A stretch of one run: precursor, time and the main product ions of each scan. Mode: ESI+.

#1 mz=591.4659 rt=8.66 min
```
591.460:1000
589.730:37
589.408:57
588.917:122
588.415:92
587.912:93
583.948:56
583.446:71
582.950:66
581.415:33
577.385:34
481.358:29
365.121:29
319.213:28
280.688:28
269.728:30
248.060:29
247.234:29
231.193:66
173.152:38
117.088:29
115.111:35
```

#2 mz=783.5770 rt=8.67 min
```
783.572:655
781.598:493
781.094:1000
780.591:948
780.061:33
429.276:32
233.173:77
232.194:34
231.196:38
189.148:32
175.131:49
173.152:108
117.091:97
115.110:135
```

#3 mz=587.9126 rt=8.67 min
```
587.910:1000
585.428:150
584.912:153
584.410:153
583.463:102
583.434:124
582.948:288
582.078:88
581.415:106
580.758:157
580.401:172
579.909:106
579.392:135
568.927:88
339.722:84
338.225:88
281.272:88
251.162:102
249.057:146
222.149:113
214.153:99
173.152:99
```

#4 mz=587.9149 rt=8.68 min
```
587.911:1000
586.098:102
584.911:82
584.409:126
583.446:150
582.956:193
580.979:66
580.742:53
580.409:73
579.893:117
579.398:228
578.533:58
338.723:55
331.129:53
313.247:51
310.212:51
309.207:93
285.861:55
269.725:58
251.157:51
173.151:124
117.089:128
```

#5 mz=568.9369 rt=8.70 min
```
568.933:958
405.320:90
356.780:82
347.280:80
327.760:158
301.218:106
299.242:104
298.739:333
289.236:134
272.196:175
270.219:155
269.719:366
243.175:111
241.199:77
233.174:280
231.194:344
214.153:112
175.131:114
174.156:88
173.153:1000
117.090:149
115.111:403
```

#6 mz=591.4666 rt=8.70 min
```
591.461:1000
589.886:52
589.413:86
588.914:153
588.417:144
587.911:71
583.952:44
583.451:96
582.946:117
579.394:34
569.432:34
568.935:35
347.273:35
289.235:38
283.731:25
233.175:37
231.196:70
228.197:26
227.198:107
173.154:125
117.091:55
115.109:47
```

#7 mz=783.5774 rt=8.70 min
```
783.573:529
781.597:668
781.096:1000
780.592:930
233.176:51
231.192:43
174.157:57
173.152:189
117.090:62
115.110:106
```

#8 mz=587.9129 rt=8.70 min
```
587.908:1000
586.107:80
585.456:90
584.405:173
583.449:93
583.392:65
582.944:126
582.739:73
582.576:70
580.413:85
579.897:176
579.393:224
579.107:123
475.843:83
423.182:65
405.319:83
309.204:70
280.179:65
241.193:70
233.170:198
173.151:133
117.094:95
```

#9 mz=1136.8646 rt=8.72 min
```
1136.861:1000
1134.901:8
1123.784:5
1120.838:20
787.584:8
636.522:8
582.413:6
559.336:9
479.245:8
365.280:8
360.769:8
347.273:8
305.235:8
289.239:12
231.196:8
227.035:8
173.153:39
155.106:8
148.929:9
117.091:23
115.110:17
115.074:10
```

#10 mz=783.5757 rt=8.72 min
```
783.573:839
781.597:584
781.095:923
780.593:1000
772.074:32
482.363:30
429.289:32
347.279:32
291.214:36
233.172:73
231.192:60
175.133:55
174.155:37
173.151:188
159.136:36
117.091:101
115.111:151
```

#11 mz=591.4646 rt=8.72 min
```
591.464:1000
589.412:73
588.905:130
588.416:67
587.909:88
584.442:35
583.941:47
583.451:49
582.948:66
580.892:42
580.397:33
568.925:37
347.272:33
245.166:27
231.193:48
227.199:127
209.040:27
174.161:27
173.150:52
141.117:27
117.089:63
115.109:44
```

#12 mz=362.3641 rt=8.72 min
```
346.336:214
345.336:223
344.149:204
321.800:184
219.157:214
209.184:184
184.979:281
164.077:543
163.074:1000
149.033:214
135.103:194
107.966:223
106.035:175
105.031:553
```

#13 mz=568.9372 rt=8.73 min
```
568.932:1000
405.320:90
356.779:86
347.276:78
328.261:75
327.759:186
299.243:73
298.739:246
289.235:156
272.195:165
270.219:158
269.717:367
243.176:149
241.199:154
233.173:274
231.193:339
214.153:253
175.131:113
174.156:187
173.153:878
117.089:118
115.110:412
```

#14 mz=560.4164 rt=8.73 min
```
558.510:107
557.441:109
523.387:101
465.346:98
407.299:175
350.258:92
349.256:284
347.267:95
295.221:98
291.213:139
273.216:89
233.174:408
231.194:337
203.161:130
176.132:92
175.130:346
174.156:272
173.153:1000
159.134:92
117.091:423
115.110:382
115.074:104
```

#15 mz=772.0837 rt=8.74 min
```
772.076:1000
770.492:90
539.415:90
511.397:94
472.858:100
414.828:203
405.326:142
356.780:293
347.274:100
337.107:100
327.757:158
291.214:97
272.696:94
241.203:103
233.173:116
231.192:451
213.118:87
174.158:168
173.152:374
117.090:123
115.111:190
115.073:87
```

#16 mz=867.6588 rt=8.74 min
```
867.657:1000
864.651:98
863.622:60
856.672:62
670.501:64
429.282:60
372.221:57
289.238:91
281.241:64
261.204:60
233.171:124
232.204:84
231.191:100
214.156:55
196.101:57
175.130:72
174.158:67
173.153:303
164.925:60
145.117:64
117.089:134
115.111:220
```

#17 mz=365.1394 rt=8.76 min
```
363.267:637
319.291:864
243.098:1000
235.052:910
128.064:1000
```

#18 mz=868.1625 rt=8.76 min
```
868.159:1000
866.607:39
865.629:83
860.896:39
785.534:60
777.559:41
673.428:41
655.517:37
438.335:41
369.254:41
311.210:39
289.241:52
247.187:37
235.179:37
233.174:113
231.194:68
193.136:44
174.158:66
173.151:139
117.090:120
115.112:97
101.098:44
```

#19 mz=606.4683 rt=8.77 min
```
606.466:1000
604.494:132
600.944:89
598.957:399
598.460:322
597.956:229
587.495:93
473.880:85
465.362:101
384.246:85
356.773:89
328.269:105
317.202:124
315.914:116
310.212:97
301.702:89
263.079:89
251.185:89
173.154:140
123.120:85
117.090:221
115.110:120
```

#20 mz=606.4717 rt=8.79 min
```
606.467:1000
600.431:97
598.955:146
598.455:203
597.956:255
589.526:68
494.780:47
356.776:44
328.263:47
308.250:47
300.245:46
291.224:44
283.265:46
272.194:49
269.730:44
243.171:44
234.175:46
231.191:68
175.130:68
173.152:137
117.089:131
115.111:128
```

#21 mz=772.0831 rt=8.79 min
```
772.078:1000
473.381:89
423.825:72
417.301:76
356.777:97
347.273:70
327.763:81
299.737:87
299.241:113
298.734:81
291.216:113
270.217:95
269.722:133
243.185:86
233.174:143
231.195:304
175.131:159
174.157:68
173.154:205
159.137:163
117.091:151
115.111:233
```

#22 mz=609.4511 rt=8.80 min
```
609.448:985
607.467:503
606.967:794
606.467:1000
600.937:108
600.431:123
599.455:125
598.961:130
598.458:313
597.952:188
569.430:94
540.427:77
270.219:67
269.718:103
241.195:75
233.176:132
231.191:185
175.133:67
173.153:187
131.108:60
117.090:120
115.111:106
```

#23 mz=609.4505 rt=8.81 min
```
609.445:1000
607.471:630
606.969:766
606.469:908
601.433:56
600.940:153
600.428:176
599.456:59
598.960:144
598.454:358
597.952:262
347.277:57
327.759:66
301.216:64
298.738:98
269.719:81
233.172:109
231.196:60
173.152:279
117.090:103
115.111:134
101.094:65
```

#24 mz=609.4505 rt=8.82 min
```
609.447:964
607.469:453
606.967:1000
606.467:951
601.429:54
600.930:85
600.431:148
598.954:133
598.454:292
597.954:270
330.239:45
327.757:46
298.738:114
289.234:57
269.719:103
243.175:63
233.173:63
231.196:120
214.154:49
173.152:235
117.090:65
115.111:112
```

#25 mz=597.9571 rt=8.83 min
```
597.951:1000
327.761:180
301.216:168
299.237:114
298.739:151
291.207:96
289.235:196
272.697:72
270.217:112
269.719:256
243.179:82
241.202:72
233.174:182
231.194:213
214.154:202
175.132:115
174.157:86
173.152:491
159.136:84
141.111:94
117.089:139
115.111:233
```

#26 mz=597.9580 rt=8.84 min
```
597.955:1000
414.816:61
356.780:77
347.278:45
328.262:93
327.760:142
301.216:41
299.238:54
298.739:124
289.235:81
272.198:90
270.220:110
269.718:179
233.173:149
231.194:241
214.152:59
175.132:107
174.155:77
173.153:427
159.138:57
117.090:103
115.111:146
```

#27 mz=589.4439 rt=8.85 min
```
589.438:197
587.762:190
587.648:128
586.927:141
586.428:102
523.381:180
465.345:134
408.305:141
407.300:157
349.256:167
311.223:105
291.215:417
289.236:134
233.173:538
231.196:501
175.131:266
174.154:174
173.153:1000
159.137:121
137.103:98
117.090:587
115.111:420
```

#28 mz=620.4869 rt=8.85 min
```
620.482:1000
618.949:50
618.897:51
618.434:92
618.401:58
618.130:39
617.931:139
617.796:36
617.469:130
617.424:135
616.937:146
612.468:85
611.969:61
608.914:62
608.425:51
603.661:37
365.287:39
305.221:40
231.195:52
173.152:72
117.090:68
115.111:45
```

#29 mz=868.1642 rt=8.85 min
```
868.155:1000
861.645:47
851.065:47
823.315:47
786.089:71
611.916:75
598.484:73
405.316:75
301.215:53
291.215:75
282.920:47
247.184:47
233.173:90
231.189:169
227.198:81
214.968:51
175.130:81
173.152:348
135.101:53
118.096:49
117.090:161
115.111:177
```

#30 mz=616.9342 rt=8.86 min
```
616.932:1000
613.432:172
612.970:60
612.927:140
612.482:74
611.965:230
609.421:72
608.926:156
608.411:114
597.944:82
504.307:56
368.234:54
365.138:54
347.731:50
327.762:50
280.182:60
252.062:50
222.140:52
175.131:74
173.151:224
117.091:138
116.121:58
```

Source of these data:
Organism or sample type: Homo sapiens
MS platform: maXis
Study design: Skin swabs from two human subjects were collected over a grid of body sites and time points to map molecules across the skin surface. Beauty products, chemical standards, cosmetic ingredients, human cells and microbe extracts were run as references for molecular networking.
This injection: material: skin swab
Data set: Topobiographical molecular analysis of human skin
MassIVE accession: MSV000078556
